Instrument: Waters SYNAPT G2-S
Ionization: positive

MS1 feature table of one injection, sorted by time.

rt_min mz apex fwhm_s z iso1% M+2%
13.49 113.941 9.7e2 21 - - -
13.55 110.010 1.1e3 21 - - -
13.55 136.062 7.2e2 46 - - -
13.64 131.930 5.9e3 16 - - -
13.64 241.883 2.8e3 16 - - -
13.64 133.929 2.5e3 16 - - -
13.64 213.888 1.5e3 24 - - -
13.64 277.867 8.5e2 37 - - -
13.69 263.887 1.6e3 37 - - -
13.69 193.930 1.3e3 40 - - -
13.69 160.964 1.2e3 40 - - -
13.69 138.964 9.7e2 20 - - -
13.75 249.872 1.8e3 28 - - -
13.75 201.956 1.0e3 81 - - -
13.75 166.959 7.7e2 45 - - -
13.75 127.979 6.1e2 40 - - -
13.83 102.013 1.4e3 32 - - -
13.83 258.886 1.1e3 56 - - -
13.83 138.960 9.8e2 13 - - -
13.83 299.923 8.1e2 44 - - -
13.83 277.889 4.6e2 33 - - -
13.83 343.810 4.1e2 56 - - -
13.89 192.922 2.0e3 40 - - -
13.89 246.862 1.2e3 44 - - -
13.89 217.859 1.2e3 45 - - -
13.89 389.814 1.2e3 56 - - -
13.89 201.887 9.9e2 53 - - -
13.89 361.820 8.1e2 45 - - -
13.89 357.844 2.7e2 20 - - -
13.97 135.992 1.1e3 48 - - -
13.97 234.862 1.0e3 36 - - -
13.97 172.862 5.6e2 40 - - -
13.97 232.867 3.5e2 23 - - -
13.97 201.864 3.4e2 33 - - -
13.97 215.865 3.3e2 41 - - -
14.03 142.966 2.7e3 45 1 10 -
14.03 262.857 2.0e3 45 - - -
14.03 172.977 1.8e3 40 - - -
14.03 275.887 1.3e3 33 - - -
14.03 185.928 4.3e2 36 - - -
14.03 227.885 4.2e2 20 - - -
14.03 210.939 3.8e2 44 - - -
14.03 255.947 3.4e2 15 - - -
14.03 256.893 3.4e2 36 - - -
14.03 280.868 3.0e2 40 - - -
14.03 387.822 3.0e2 20 - - -
14.03 214.894 2.4e2 23 - - -
14.03 304.798 2.4e2 49 - - -
14.03 337.857 2.1e2 32 - - -
14.03 190.953 1.7e2 15 - - -
14.11 287.916 5.4e2 23 - - -
14.11 408.784 4.1e2 36 - - -
14.11 131.973 3.5e2 33 - - -
14.11 260.860 3.4e2 36 - - -
14.11 258.862 3.2e2 16 - - -
14.11 229.859 1.9e2 40 - - -
14.11 174.878 1.9e2 40 - - -
14.17 219.928 7.7e2 36 - - -
14.17 385.837 4.4e2 31 - - -
14.17 412.758 4.3e2 23 - - -
14.17 183.956 3.3e2 33 - - -
14.17 178.909 3.2e2 40 - - -
14.17 145.103 3.1e2 35 - - -
14.17 386.834 3.1e2 23 - - -
14.17 355.804 2.5e2 23 - - -
14.22 276.884 8.7e2 69 - - -
14.22 218.867 8.3e2 45 - - -
14.22 309.933 7.8e2 28 - - -
14.22 261.917 2.9e2 28 - - -
14.22 425.781 2.7e2 32 - - -
14.22 212.937 2.7e2 35 - - -
14.22 390.812 2.7e2 33 - - -
14.22 227.949 2.5e2 40 - - -
14.22 174.935 2.4e2 44 - - -
14.22 181.986 2.4e2 48 - - -
14.22 259.880 2.4e2 25 - - -
14.22 185.116 2.2e2 25 - - -
14.22 408.853 2.0e2 23 - - -
14.30 270.909 6.8e2 36 - - -
14.30 193.946 4.3e2 25 - - -
14.30 177.968 3.3e2 48 - - -
14.30 367.889 2.8e2 28 - - -
14.30 234.886 2.8e2 40 - - -
14.30 206.947 2.6e2 28 - - -
14.36 131.963 6.2e2 43 - - -
14.36 411.752 5.8e2 48 - - -
14.36 296.902 4.9e2 33 - - -
14.36 287.102 2.8e2 31 - - -
14.44 271.903 2.8e2 33 - - -
14.44 267.133 2.1e2 33 - - -
14.44 261.127 1.7e2 33 - - -
14.50 269.919 3.9e2 33 - - -
14.57 279.866 4.4e2 28 - - -
14.57 246.894 4.3e2 56 - - -
14.69 453.782 3.4e2 56 - - -
